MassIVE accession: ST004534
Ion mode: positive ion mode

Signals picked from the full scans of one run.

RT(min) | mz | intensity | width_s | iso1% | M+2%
1.61 | 759.470 | 8.0e5 | 9 | - | -
1.61 | 753.427 | 7.7e5 | 9 | - | -
1.62 | 793.497 | 3.3e6 | 9 | - | -
1.62 | 779.591 | 2.3e6 | 9 | 42 | -
1.62 | 768.705 | 1.1e6 | 9 | - | -
1.62 | 790.630 | 8.8e5 | 9 | - | -
1.62 | 789.679 | 7.2e5 | 9 | - | -
1.63 | 798.304 | 7.0e6 | 9 | - | -
1.63 | 785.586 | 6.6e6 | 9 | - | -
1.63 | 781.554 | 6.1e6 | 9 | - | -
1.63 | 774.222 | 3.3e6 | 9 | - | -
1.63 | 781.619 | 1.3e6 | 9 | - | -
1.63 | 764.605 | 1.1e6 | 8 | - | -
1.63 | 760.647 | 1.0e6 | 9 | - | -
1.63 | 778.540 | 8.2e5 | 9 | - | -
1.63 | 758.634 | 7.8e5 | 9 | - | -
1.63 | 770.601 | 4.8e5 | 9 | - | -
1.64 | 754.310 | 1.2e6 | 9 | - | -
1.64 | 767.437 | 1.1e6 | 9 | - | -
1.64 | 795.644 | 8.3e5 | 9 | - | -
1.64 | 756.324 | 8.1e5 | 9 | - | -
1.64 | 754.535 | 7.3e5 | 9 | - | -
1.64 | 773.589 | 6.6e5 | 7 | - | -
1.64 | 792.705 | 6.4e5 | 9 | - | -
1.66 | 774.195 | 1.2e6 | 9 | - | -
1.66 | 794.565 | 8.3e5 | 9 | - | -
1.67 | 773.489 | 4.0e6 | 9 | - | -
1.67 | 773.661 | 3.5e6 | 9 | - | -
1.67 | 759.641 | 2.3e6 | 9 | - | -
1.67 | 773.304 | 1.1e6 | 9 | - | -
1.67 | 786.413 | 9.9e5 | 9 | - | -
1.68 | 778.587 | 4.3e6 | 9 | - | -
1.68 | 792.346 | 4.3e6 | 9 | - | -
1.68 | 797.660 | 1.7e6 | 9 | - | -
1.68 | 794.281 | 7.3e5 | 9 | - | -
1.72 | 838.566 | 1.4e5 | 6 | - | -
1.75 | 811.832 | 2.0e5 | 9 | - | -
1.76 | 842.777 | 1.5e5 | 7 | - | -
1.77 | 846.659 | 1.3e5 | 6 | - | -
1.80 | 826.627 | 1.9e5 | 8 | - | -
1.80 | 819.279 | 1.7e5 | 9 | - | -
1.80 | 841.470 | 1.7e5 | 9 | - | -
1.81 | 831.379 | 9.3e4 | 4 | - | -
1.82 | 816.278 | 1.7e5 | 6 | - | -
1.82 | 831.118 | 1.4e5 | 9 | - | -
1.85 | 803.600 | 1.4e5 | 4 | - | -
1.93 | 863.659 | 1.6e5 | 7 | - | -
1.95 | 888.397 | 2.2e5 | 6 | - | -
1.96 | 853.603 | 2.6e5 | 6 | - | -
1.96 | 861.691 | 1.9e5 | 6 | - | -
1.98 | 898.607 | 2.2e5 | 5 | - | -
1.99 | 879.495 | 3.2e5 | 6 | - | -
2.00 | 861.356 | 2.2e5 | 4 | - | -
2.00 | 861.412 | 1.6e5 | 4 | - | -
2.01 | 898.469 | 5.8e5 | 3 | - | -
2.01 | 854.532 | 1.6e5 | 5 | - | -
2.02 | 875.512 | 3.9e5 | 4 | - | -
2.02 | 885.514 | 3.2e5 | 8 | - | -
2.10 | 947.677 | 7.7e4 | 9 | - | -
2.10 | 942.531 | 6.6e4 | 7 | - | -
2.12 | 907.681 | 2.5e5 | 9 | - | -
2.12 | 906.676 | 2.0e5 | 9 | - | -
2.13 | 932.052 | 8.3e4 | 5 | - | -
2.14 | 903.430 | 1.1e5 | 9 | - | -
2.14 | 924.618 | 6.5e4 | 7 | - | -
2.14 | 928.290 | 6.2e4 | 4 | - | -
2.15 | 904.680 | 6.2e4 | 4 | - | -
2.17 | 920.312 | 7.7e4 | 4 | - | -
2.18 | 917.106 | 7.0e4 | 4 | - | -
2.18 | 940.384 | 6.9e4 | 9 | - | -
2.19 | 913.212 | 6.7e4 | 9 | - | -
2.24 | 965.545 | 9.8e4 | 3 | 30 | -
2.24 | 973.018 | 7.5e4 | 4 | - | -
2.27 | 953.010 | 6.0e4 | 9 | - | -
2.29 | 993.401 | 2.4e5 | 7 | - | -
2.31 | 974.770 | 1.1e5 | 5 | - | -
2.32 | 988.566 | 6.3e4 | 9 | - | -
2.33 | 978.745 | 6.7e4 | 8 | - | -
2.33 | 952.089 | 6.4e4 | 9 | - | -
2.33 | 970.564 | 6.3e4 | 6 | - | -
2.41 | 1032.377 | 7.9e4 | 4 | - | -
2.43 | 1022.342 | 6.0e4 | 9 | - | -
2.46 | 1003.709 | 6.8e4 | 9 | - | -
2.46 | 1006.963 | 6.7e4 | 7 | - | -
2.51 | 1019.975 | 6.5e4 | 9 | - | -
2.56 | 1079.587 | 6.4e4 | 9 | 44 | -
2.56 | 1097.628 | 6.2e4 | 9 | - | -
2.60 | 1072.710 | 1.4e5 | 9 | - | -
2.64 | 1086.753 | 6.6e4 | 9 | 52 | -
2.65 | 1056.591 | 7.1e4 | 9 | - | -
2.67 | 1062.978 | 7.1e4 | 9 | - | -
2.68 | 1063.803 | 6.7e4 | 9 | - | -
2.69 | 1098.723 | 9.5e4 | 5 | - | -
2.73 | 1125.082 | 6.5e4 | 9 | 85 | -
2.73 | 1105.376 | 6.1e4 | 9 | - | -
2.73 | 1126.827 | 6.1e4 | 5 | - | -
2.75 | 1119.351 | 1.0e5 | 9 | - | -
2.76 | 1108.325 | 1.1e5 | 7 | - | -
2.76 | 1141.753 | 1.0e5 | 9 | - | -
2.77 | 1119.956 | 8.0e4 | 9 | - | -
2.77 | 1110.041 | 6.4e4 | 4 | - | -
2.79 | 1100.751 | 9.6e4 | 9 | - | -
2.79 | 1123.438 | 6.4e4 | 6 | - | -
2.79 | 1112.498 | 6.3e4 | 6 | - | -
2.80 | 1125.665 | 9.7e4 | 9 | - | -
2.80 | 1120.728 | 9.2e4 | 9 | - | -
2.80 | 1105.938 | 9.1e4 | 9 | - | -
2.80 | 1102.734 | 6.0e4 | 6 | - | -
2.81 | 1124.081 | 1.0e5 | 8 | - | -
2.81 | 1106.302 | 7.1e4 | 8 | - | -
2.82 | 1140.680 | 7.5e4 | 9 | - | -
2.82 | 1113.334 | 6.2e4 | 9 | - | -
2.83 | 1107.591 | 1.3e5 | 4 | - | -
2.83 | 1104.299 | 8.2e4 | 9 | - | -
2.84 | 1143.741 | 8.4e4 | 6 | - | -
2.84 | 1136.329 | 7.4e4 | 8 | - | -
2.86 | 1115.350 | 8.9e4 | 9 | - | -
2.89 | 1179.306 | 8.3e4 | 6 | - | -
2.92 | 1151.302 | 8.2e4 | 7 | - | -
2.92 | 1160.519 | 7.6e4 | 6 | - | -
2.93 | 1169.845 | 6.7e4 | 6 | - | -
2.95 | 1160.250 | 6.5e4 | 5 | - | -
2.95 | 1178.097 | 6.1e4 | 4 | - | -
2.96 | 1165.029 | 7.6e4 | 8 | - | -
2.98 | 1153.027 | 7.6e4 | 9 | - | -
2.98 | 1167.774 | 7.2e4 | 7 | - | -
